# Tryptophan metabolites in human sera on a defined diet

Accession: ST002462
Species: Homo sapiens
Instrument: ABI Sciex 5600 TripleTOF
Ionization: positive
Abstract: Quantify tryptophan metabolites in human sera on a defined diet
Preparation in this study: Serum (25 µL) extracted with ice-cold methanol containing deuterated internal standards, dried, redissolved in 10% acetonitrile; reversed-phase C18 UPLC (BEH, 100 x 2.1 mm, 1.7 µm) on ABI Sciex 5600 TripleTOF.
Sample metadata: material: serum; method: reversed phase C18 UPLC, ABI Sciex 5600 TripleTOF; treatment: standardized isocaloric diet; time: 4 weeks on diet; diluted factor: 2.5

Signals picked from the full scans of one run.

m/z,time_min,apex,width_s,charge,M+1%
208.966,0.12,3.5e2,37,-,-
122.107,0.12,3.4e2,9,-,-
355.112,0.12,2.9e2,12,-,-
155.195,0.12,1.9e2,18,-,-
169.212,0.12,1.4e2,34,-,-
113.142,0.12,1.3e2,12,-,-
85.107,0.12,1.2e2,12,-,-
196.931,0.12,1.1e2,12,-,-
118.132,0.12,1.1e2,12,-,-
185.004,0.12,1.1e2,21,-,-
220.135,0.16,1.3e2,39,-,-
223.088,0.16,8.6e1,34,-,-
215.993,0.19,1.5e2,18,-,-
127.065,0.19,1.0e2,12,-,-
218.890,0.23,3.3e1,16,-,-
335.162,0.27,2.4e2,21,-,-
167.934,0.27,1.6e2,37,-,-
358.245,0.27,1.2e2,18,-,-
139.126,0.27,1.0e2,14,-,-
193.936,0.27,9.0e1,18,-,-
116.983,0.27,6.6e1,14,-,-
180.084,0.27,6.1e1,21,-,-
187.977,0.27,6.0e1,14,-,-
154.066,0.27,5.5e1,16,-,-
239.260,0.27,4.4e1,18,-,-
128.982,0.31,1.5e2,37,-,-
153.073,0.31,6.5e1,14,-,-
90.513,0.31,5.0e1,28,-,-
246.886,0.31,4.6e1,11,-,-
113.069,0.31,4.3e1,34,-,-
195.967,0.31,4.3e1,21,-,-
102.962,0.31,2.7e1,18,-,-
132.016,0.35,3.5e1,30,-,-
247.916,0.39,7.1e1,23,-,-
155.120,0.39,4.2e1,18,-,-
60.084,0.39,2.8e1,21,-,-
353.358,0.42,5.1e2,21,-,-
465.504,0.42,4.5e2,11,-,-
219.197,0.42,2.8e2,21,-,-
341.132,0.42,2.4e2,25,-,-
351.346,0.42,1.9e2,9,-,-
113.141,0.42,1.8e2,9,-,-
158.133,0.42,1.7e2,16,-,-
201.097,0.42,1.7e2,16,-,-
177.002,0.42,1.6e2,14,-,-
271.293,0.42,1.5e2,21,-,-
383.339,0.42,1.4e2,18,-,-
129.983,0.42,1.3e2,14,-,-
114.101,0.42,1.3e2,9,-,-
281.082,0.42,1.3e2,28,-,-
191.955,0.42,1.3e2,25,-,-
114.064,0.42,1.1e2,11,-,-
132.078,0.42,1.0e2,37,-,-
130.019,0.42,1.0e2,16,-,-
146.944,0.42,9.9e1,14,-,-
139.088,0.42,9.7e1,12,-,-
104.016,0.42,9.6e1,25,-,-
113.116,0.42,9.1e1,21,-,-
211.166,0.42,8.9e1,21,-,-
373.141,0.42,8.7e1,14,-,-
385.354,0.42,8.0e1,32,-,-
186.166,0.42,7.8e1,14,-,-
120.092,0.42,7.6e1,12,-,-
206.046,0.42,7.0e1,11,-,-
202.129,0.42,7.0e1,32,-,-
102.063,0.42,5.8e1,18,-,-
131.963,0.42,5.1e1,14,-,-
105.042,0.42,5.0e1,18,-,-
137.145,0.42,4.8e1,14,-,-
147.037,0.42,4.0e1,21,-,-
225.981,0.46,7.4e1,16,-,-
127.985,0.46,5.8e1,23,-,-
174.099,0.46,4.9e1,18,-,-
141.002,0.50,1.5e2,37,-,-
118.950,0.50,1.1e2,23,-,-
144.973,0.50,1.1e2,14,-,-
270.309,0.50,9.7e1,23,-,-
57.073,0.54,4.1e1,18,-,-
114.981,0.58,3.8e2,39,-,-
156.980,0.58,3.4e2,25,-,-
193.142,0.58,2.1e2,18,-,-
142.978,0.58,1.8e2,32,-,-
209.142,0.58,1.8e2,18,-,-
179.123,0.58,1.6e2,14,-,-
143.047,0.58,1.5e2,25,-,-
262.887,0.58,1.4e2,11,-,-
213.948,0.58,1.4e2,7,-,-
100.940,0.58,1.3e2,7,-,-
124.050,0.58,1.3e2,11,-,-
94.072,0.58,1.2e2,11,-,-
108.053,0.58,1.1e2,14,-,-
243.912,0.58,8.2e1,30,-,-
111.126,0.58,7.4e1,25,-,-
132.114,0.58,4.0e1,18,-,-
186.975,0.62,5.0e2,39,-,-
67.026,0.62,3.4e2,18,-,-
66.023,0.62,1.8e2,14,-,-
62.027,0.62,1.5e2,11,-,-
149.967,0.62,8.1e1,11,-,-
53.847,0.62,7.8e1,30,-,-
97.036,0.62,5.4e1,18,-,-
91.511,0.62,2.7e1,11,-,-
161.027,0.65,5.8e2,9,-,-
279.124,0.65,5.6e2,9,-,-
84.965,0.65,5.5e2,14,-,-
225.281,0.65,5.4e2,16,-,-
371.145,0.65,5.1e2,11,-,-
313.181,0.65,4.3e2,16,-,-
384.350,0.65,4.1e2,9,-,-
391.330,0.65,3.6e2,7,-,-
275.920,0.65,3.4e2,14,-,-
241.279,0.65,3.2e2,9,-,-
239.261,0.65,3.2e2,9,-,-
369.358,0.65,3.1e2,14,-,-
113.043,0.65,2.7e2,9,-,-
205.107,0.65,2.5e2,18,-,-
155.096,0.65,2.3e2,21,-,-
273.200,0.65,2.3e2,14,-,-
185.115,0.65,2.2e2,16,-,-
159.165,0.65,1.2e2,14,-,-
221.176,0.65,1.0e2,18,-,-
200.096,0.65,9.8e1,23,-,-
271.293,0.65,7.6e1,14,-,-
169.112,0.69,6.6e2,30,-,-
203.073,0.69,3.2e2,14,-,-
140.081,0.69,2.2e2,14,-,-
173.096,0.69,2.2e2,16,-,-
115.096,0.69,1.7e2,23,-,-
165.079,0.69,8.7e1,39,-,-
274.972,0.73,6.4e2,11,-,-
449.064,0.73,6.1e2,16,-,-
409.967,0.73,5.4e2,7,-,-
492.939,0.73,5.1e2,9,-,-
491.092,0.73,5.1e2,16,-,-
133.110,0.73,3.3e2,14,-,-
220.958,0.73,3.1e2,7,-,-
171.115,0.73,1.5e2,12,-,-
351.140,0.73,1.4e2,14,-,-
350.072,0.73,1.4e2,14,-,-
205.176,0.73,1.1e2,14,-,-
335.164,0.77,5.9e2,18,-,-
395.085,0.77,3.3e2,14,-,-
423.096,0.77,2.6e2,14,-,-
185.060,0.77,1.4e2,14,-,-
413.314,0.81,4.4e2,16,-,-
287.102,0.81,2.3e2,16,-,-
377.136,0.81,1.1e2,12,-,-
329.047,0.81,8.2e1,14,-,-
215.075,0.81,5.6e1,14,-,-
216.036,0.85,8.5e1,9,-,-
313.071,0.88,6.2e2,16,1,11
380.944,0.88,5.9e2,9,-,-
472.046,0.88,5.5e2,14,-,-
226.263,0.88,3.8e2,14,-,-
158.484,0.88,2.4e2,14,-,-
393.342,0.88,1.9e2,14,-,-
268.057,0.88,1.5e2,14,-,-
90.702,0.88,1.4e2,7,-,-
301.174,0.88,7.1e1,14,-,-
198.124,0.88,6.7e1,9,-,-
263.042,0.96,6.5e2,7,-,-
298.086,0.96,5.7e2,11,-,-
210.133,0.96,8.3e1,21,-,-
138.066,1.00,6.1e2,9,-,-
212.127,1.00,2.9e2,9,-,-
323.184,1.00,1.8e2,14,-,-
279.160,1.04,2.3e2,14,-,-
230.089,1.04,2.1e2,9,-,-
166.069,1.04,1.5e2,16,-,-
127.050,1.08,4.2e2,12,-,-
327.165,1.08,3.5e2,7,-,-
215.995,1.08,3.2e2,9,-,-
215.161,1.08,2.9e2,9,-,-
157.112,1.08,2.7e2,9,-,-
247.120,1.08,2.0e2,14,-,-
213.146,1.08,1.9e2,12,-,-
128.081,1.08,1.9e2,16,-,-
173.109,1.11,5.3e2,14,-,-
96.968,1.11,5.1e2,14,-,-
130.978,1.11,4.4e2,16,-,-
158.976,1.11,4.1e2,7,-,-
142.062,1.11,3.7e2,18,-,-
69.038,1.11,3.3e2,11,-,-
112.965,1.11,2.8e2,18,-,-
99.052,1.11,1.7e2,11,-,-
117.944,1.11,1.7e2,16,-,-
189.976,1.11,1.1e2,14,-,-
84.087,1.15,5.8e2,11,-,-
102.063,1.15,4.9e2,12,-,-
123.066,1.15,4.5e2,7,-,-
56.053,1.15,3.8e2,21,-,-
106.058,1.15,1.5e2,18,-,-
154.061,1.15,8.7e1,21,-,-
159.041,1.23,6.9e2,14,-,-
149.107,1.23,2.7e2,18,-,-
194.139,1.23,2.6e2,16,-,-
268.131,1.23,2.3e2,11,-,-
185.113,1.23,2.2e2,14,-,-
152.083,1.23,2.2e2,18,-,-
157.076,1.23,2.1e2,11,-,-
143.046,1.23,1.8e2,23,-,-
141.177,1.23,1.7e2,16,-,-
341.134,1.23,1.6e2,14,-,-
235.194,1.23,1.5e2,14,-,-
241.279,1.23,1.5e2,39,-,-
270.310,1.23,1.4e2,23,-,-
223.088,1.23,1.3e2,11,-,-
111.128,1.23,6.9e1,14,-,-
109.074,1.23,6.9e1,39,-,-
113.044,1.27,6.1e2,9,-,-
153.055,1.27,5.3e2,9,-,-
211.091,1.27,4.3e2,14,-,-
171.095,1.27,2.9e2,11,-,-
144.080,1.27,2.5e2,14,-,-
152.021,1.27,2.0e2,9,-,-
193.143,1.27,1.3e2,16,-,-
115.097,1.27,1.1e2,16,-,-
175.055,1.27,7.1e1,28,-,-
188.147,1.27,7.0e1,21,-,-
171.128,1.38,3.8e1,18,-,-
146.132,1.38,3.5e1,25,-,-
84.050,1.42,5.5e2,9,-,-
391.330,1.42,5.0e2,21,-,-
156.081,1.42,3.7e2,9,-,-
269.119,1.42,3.5e2,23,-,-
418.240,1.42,3.2e2,12,-,-
258.146,1.42,2.8e2,9,-,-
256.995,1.42,2.4e2,11,-,-
152.086,1.42,1.8e2,7,-,-
159.128,1.42,1.8e2,11,-,-
307.074,1.42,1.5e2,18,-,-
367.342,1.42,1.4e2,14,-,-
258.992,1.42,1.3e2,21,-,-
120.092,1.42,1.2e2,12,-,-
85.053,1.42,1.2e2,7,-,-
104.080,1.42,9.5e1,9,-,-
83.056,1.42,8.5e1,14,-,-
236.199,1.42,5.7e1,14,-,-
153.105,1.42,4.6e1,28,-,-
154.100,1.46,2.4e2,28,-,-
253.147,1.46,1.5e2,28,-,-
129.067,1.46,5.1e1,23,-,-
231.110,1.50,1.8e2,14,-,-
284.133,1.50,1.6e2,9,-,-
239.263,1.50,1.5e2,32,-,-
198.143,1.50,1.3e2,14,-,-
200.125,1.50,1.3e2,11,-,-
127.064,1.50,1.2e2,12,-,-
158.096,1.50,1.1e2,18,-,-
159.060,1.50,6.9e1,41,-,-
166.916,1.50,3.5e1,18,-,-
152.073,1.54,2.0e2,12,-,-
185.113,1.54,9.4e1,28,-,-
181.072,1.54,8.6e1,9,-,-
172.115,1.54,7.5e1,21,-,-
55.058,1.54,2.3e1,23,-,-
132.077,1.57,1.5e2,37,-,-
127.160,1.57,1.0e2,7,-,-
149.074,1.57,1.0e2,18,-,-
146.071,1.57,8.3e1,18,-,-
142.137,1.57,7.8e1,14,-,-
257.276,1.57,7.4e1,14,-,-
100.047,1.57,6.1e1,53,-,-
221.177,1.57,5.7e1,18,-,-
176.946,1.57,5.5e1,41,-,-
121.040,1.57,4.2e1,46,-,-
215.040,1.61,2.5e2,30,-,-
219.198,1.61,2.2e2,18,-,-
339.217,1.61,2.2e2,9,-,-
111.018,1.61,1.4e2,11,-,-
129.030,1.61,1.4e2,16,-,-
101.031,1.61,1.3e2,11,-,-
200.095,1.61,9.5e1,30,-,-
179.125,1.61,8.9e1,18,-,-
167.087,1.61,5.6e1,34,-,-
113.071,1.61,5.5e1,23,-,-
204.143,1.61,5.4e1,18,-,-
79.059,1.61,4.2e1,46,-,-
371.146,1.65,4.4e2,23,-,-
127.050,1.65,4.2e2,21,-,-
352.354,1.65,3.9e2,14,-,-
369.395,1.65,3.6e2,14,-,-
140.107,1.65,3.5e2,30,-,-
279.125,1.65,3.3e2,16,-,-
136.051,1.65,2.9e2,14,-,-
205.106,1.65,2.8e2,39,-,-
313.179,1.65,2.7e2,18,-,-
341.133,1.65,2.6e2,9,-,-
372.146,1.65,2.6e2,16,-,-
217.129,1.65,2.5e2,16,-,-
358.242,1.65,2.5e2,11,-,-
145.064,1.65,2.5e2,11,-,-
167.098,1.65,2.4e2,18,-,-
200.147,1.65,2.4e2,18,-,-
150.944,1.65,2.1e2,18,-,-
215.149,1.65,2.1e2,16,-,-
169.212,1.65,2.0e2,14,-,-
220.205,1.65,2.0e2,21,-,-
168.119,1.65,2.0e2,16,-,-
279.190,1.65,1.9e2,14,-,-
139.017,1.65,1.9e2,11,-,-
219.129,1.65,1.8e2,11,-,-
113.143,1.65,1.8e2,11,-,-
184.116,1.65,1.5e2,14,-,-
235.125,1.65,1.5e2,23,-,-
95.057,1.65,1.4e2,11,-,-
141.178,1.65,1.3e2,14,-,-
99.125,1.65,1.3e2,9,-,-
180.122,1.65,1.3e2,28,-,-
167.124,1.65,1.2e2,14,-,-
369.355,1.65,1.1e2,11,-,-
201.108,1.65,1.1e2,18,-,-
354.362,1.65,1.1e2,14,-,-
194.111,1.65,1.0e2,9,-,-
174.129,1.65,1.0e2,25,-,-
165.106,1.65,7.3e1,28,-,-
157.110,1.65,7.3e1,34,-,-
134.085,1.65,4.4e1,18,-,-
120.090,1.65,4.1e1,23,-,-
150.043,1.69,4.4e1,28,-,-
137.145,1.69,4.4e1,18,-,-
60.085,1.69,3.5e1,32,-,-
182.136,1.69,2.4e1,21,-,-
87.050,1.73,1.3e2,11,-,-
201.978,1.73,1.1e2,23,-,-
211.165,1.73,1.0e2,23,-,-
151.127,1.73,9.8e1,46,-,-
172.150,1.73,9.0e1,32,-,-
126.104,1.73,9.0e1,16,-,-
109.039,1.73,9.0e1,37,-,-
383.339,1.73,7.6e1,23,-,-
126.033,1.73,7.1e1,7,-,-
125.035,1.73,6.4e1,39,-,-
149.948,1.73,5.6e1,32,-,-
248.098,1.73,5.4e1,18,-,-
219.157,1.73,5.1e1,14,-,-
97.073,1.73,4.5e1,30,-,-
133.941,1.77,2.4e2,46,-,-
90.062,1.77,1.3e2,21,-,-
169.114,1.77,1.1e2,23,-,-
271.292,1.77,1.1e2,28,-,-
107.915,1.77,1.1e2,39,-,-
173.146,1.77,1.0e2,14,-,-
230.164,1.77,9.5e1,14,-,-
281.083,1.77,8.2e1,23,-,-
108.054,1.77,6.6e1,32,-,-
181.116,1.77,5.7e1,32,-,-
131.130,1.77,5.4e1,14,-,-
105.078,1.77,4.0e1,32,-,-
128.042,1.77,3.6e1,23,-,-
83.091,1.77,2.6e1,28,-,-
175.126,1.80,8.4e1,14,-,-
141.080,1.80,7.5e1,14,-,-
166.103,1.80,6.1e1,25,-,-
107.094,1.80,5.2e1,37,-,-
169.078,1.80,5.1e1,14,-,-
100.084,1.84,5.5e2,11,-,-
257.143,1.84,5.9e1,28,-,-
183.096,1.84,4.8e1,18,-,-
174.094,1.84,4.0e1,18,-,-
111.090,1.84,3.8e1,18,-,-
233.182,1.92,3.5e2,14,-,-
160.112,1.92,1.1e2,30,-,-
171.168,1.96,6.8e1,11,-,-
75.050,2.00,5.3e1,32,-,-
98.104,2.00,2.5e1,25,-,-
148.947,2.03,3.6e2,57,-,-
369.358,2.03,2.4e2,12,-,-
131.941,2.03,2.2e2,21,-,-
219.129,2.03,2.1e2,12,-,-
102.064,2.03,1.4e2,14,-,-
242.285,2.03,1.2e2,16,-,-
111.127,2.03,1.2e2,14,-,-
133.041,2.03,9.0e1,9,-,-
148.110,2.03,8.4e1,25,-,-
158.169,2.03,7.9e1,25,-,-
59.053,2.07,2.2e2,25,-,-
98.992,2.07,1.8e2,23,-,-
136.088,2.11,6.2e2,12,-,-
192.053,2.11,5.1e2,16,-,-
279.123,2.11,4.5e2,16,-,-
94.072,2.11,4.4e2,12,-,-
97.975,2.11,4.4e2,21,-,-
465.498,2.11,4.3e2,12,-,-
215.038,2.11,3.9e2,9,-,-
149.106,2.11,3.8e2,28,-,-
99.977,2.11,3.6e2,18,-,-
146.040,2.11,3.6e2,16,-,-
293.887,2.11,3.4e2,9,-,-
126.065,2.11,3.3e2,9,-,-
149.038,2.11,3.2e2,23,-,-
367.193,2.11,3.1e2,9,-,-
100.966,2.11,3.1e2,12,-,-
220.136,2.11,3.1e2,23,-,-
146.073,2.11,3.0e2,12,-,-
145.063,2.11,2.8e2,21,-,-
145.045,2.11,2.8e2,12,-,-
153.068,2.11,2.6e2,14,-,-
351.343,2.11,2.5e2,7,-,-
110.069,2.11,2.4e2,25,-,-
